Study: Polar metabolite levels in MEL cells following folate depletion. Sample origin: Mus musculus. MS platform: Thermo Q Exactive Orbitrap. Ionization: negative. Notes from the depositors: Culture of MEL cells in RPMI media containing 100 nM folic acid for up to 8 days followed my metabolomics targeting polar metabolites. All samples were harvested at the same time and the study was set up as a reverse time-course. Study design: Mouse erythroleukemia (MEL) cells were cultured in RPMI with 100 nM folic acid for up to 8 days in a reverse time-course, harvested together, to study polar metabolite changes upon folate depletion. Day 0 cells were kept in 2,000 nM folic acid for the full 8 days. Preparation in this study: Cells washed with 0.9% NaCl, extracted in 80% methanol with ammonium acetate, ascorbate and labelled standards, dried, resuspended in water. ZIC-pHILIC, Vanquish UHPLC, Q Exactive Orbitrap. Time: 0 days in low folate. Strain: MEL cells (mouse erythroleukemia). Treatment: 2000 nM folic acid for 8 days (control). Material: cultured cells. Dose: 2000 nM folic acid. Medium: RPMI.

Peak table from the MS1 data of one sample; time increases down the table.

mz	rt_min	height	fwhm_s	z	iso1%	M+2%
170.081	5.49	4.8e4	19	-	-	-
83.025	5.49	3.8e4	26	-	-	-
186.078	5.49	3.3e4	29	-	-	-
138.988	5.51	5.0e4	201	-	-	-
209.990	5.51	4.8e4	52	-	-	-
255.125	5.51	3.7e4	14	-	-	-
140.072	5.51	3.2e4	23	-	-	-
114.020	5.54	2.1e5	87	-	-	-
350.111	5.54	1.1e5	55	-	-	-
245.048	5.54	9.7e4	13	-	-	-
269.027	5.54	8.8e4	29	-	-	-
188.021	5.54	7.8e4	110	-	-	-
136.108	5.54	6.5e4	17	-	-	-
86.025	5.54	5.7e4	60	-	-	-
100.041	5.54	5.4e4	52	-	-	-
146.966	5.54	5.0e4	54	-	-	-
242.008	5.54	4.7e4	26	-	-	-
347.044	5.54	4.4e4	14	-	-	-
339.328	5.54	3.3e4	17	-	-	-
95.006	5.54	2.6e4	12	-	-	-
136.102	5.56	3.0e5	19	-	-	-
89.047	5.56	1.4e5	12	-	-	-
295.996	5.56	5.7e4	24	-	-	-
227.093	5.56	4.5e4	14	-	-	-
174.955	5.56	4.5e4	16	-	-	-
89.052	5.58	2.0e5	7	-	-	-
131.085	5.58	9.7e4	17	-	-	-
320.897	5.58	7.6e4	17	-	-	-
328.046	5.58	7.1e4	49	-	-	-
250.146	5.58	4.2e4	217	-	-	-
89.017	5.58	4.1e4	14	-	-	-
154.051	5.58	3.9e4	19	-	-	-
264.045	5.58	3.7e4	26	-	-	-
125.901	5.61	9.2e4	19	-	-	-
257.090	5.61	8.6e4	17	-	-	-
258.080	5.61	4.6e4	36	-	-	-
187.073	5.61	4.6e4	55	-	-	-
139.939	5.61	4.3e4	13	-	-	-
129.031	5.61	4.0e4	36	-	-	-
241.145	5.61	3.5e4	27	-	-	-
94.950	5.61	2.7e4	24	-	-	-
193.072	5.63	3.6e5	16	-	-	-
316.027	5.63	3.1e4	13	-	-	-
189.078	5.63	3.0e4	16	-	-	-
114.937	5.66	2.0e5	36	-	-	-
293.998	5.66	2.0e5	46	-	-	-
146.046	5.66	7.2e4	88	-	-	-
112.041	5.66	5.5e4	24	-	-	-
349.243	5.66	4.4e4	22	-	-	-
269.140	5.66	3.9e4	17	-	-	-
372.972	5.70	1.5e5	117	1	26	-
199.062	5.70	3.7e4	16	-	-	-
88.997	5.73	1.9e5	34	-	-	-
89.047	5.73	1.4e5	16	-	-	-
138.988	5.73	4.9e4	20	-	-	-
223.135	5.73	3.5e4	24	-	-	-
221.013	5.75	2.7e5	6	-	-	-
116.036	5.75	1.1e5	94	-	-	-
141.093	5.75	3.7e4	12	-	-	-
307.156	5.75	3.4e4	13	-	-	-
192.002	5.75	3.1e4	13	-	-	-
274.021	5.78	4.9e4	35	-	-	-
96.010	5.78	3.9e4	10	-	-	-
285.208	5.78	3.8e4	24	-	-	-
99.020	5.80	5.8e4	30	-	-	-
371.976	5.80	5.2e4	30	-	-	-
201.114	5.80	2.9e4	14	-	-	-
91.745	5.80	2.9e4	33	-	-	-
275.168	5.80	2.9e4	17	-	-	-
89.039	5.80	2.7e4	12	-	-	-
397.228	5.82	5.0e4	30	-	-	-
214.084	5.82	4.9e4	12	-	-	-
160.058	5.82	4.4e4	11	-	-	-
847.597	5.82	3.3e4	13	-	-	-
151.041	5.82	3.1e4	12	-	-	-
157.051	5.85	5.5e4	19	-	-	-
99.045	5.85	4.2e4	11	-	-	-
129.069	5.85	2.6e4	7	-	-	-
129.039	5.87	1.3e5	17	-	-	-
186.957	5.87	3.0e4	13	-	-	-
125.047	5.90	2.7e5	10	-	-	-
232.925	5.90	2.6e5	7	-	-	-
125.901	5.90	1.2e5	19	-	-	-
396.350	5.90	5.5e4	14	-	-	-
170.082	5.90	4.0e4	29	-	-	-
97.041	5.90	3.1e4	10	-	-	-
261.007	5.92	8.1e4	62	-	-	-
110.036	5.92	6.1e4	26	-	-	-
263.129	5.92	3.9e4	14	-	-	-
145.087	5.92	2.7e4	7	-	-	-
192.104	5.92	2.5e4	17	-	-	-
250.039	5.94	1.0e5	13	-	-	-
161.065	5.94	7.9e4	27	-	-	-
85.005	5.94	4.9e4	30	-	-	-
137.004	5.94	4.3e4	19	-	-	-
179.057	5.94	3.4e4	42	-	-	-
120.973	5.94	3.4e4	11	-	-	-
134.865	5.97	4.7e4	26	-	-	-
142.999	5.99	4.4e5	9	-	-	-
334.079	5.99	7.0e4	27	-	-	-
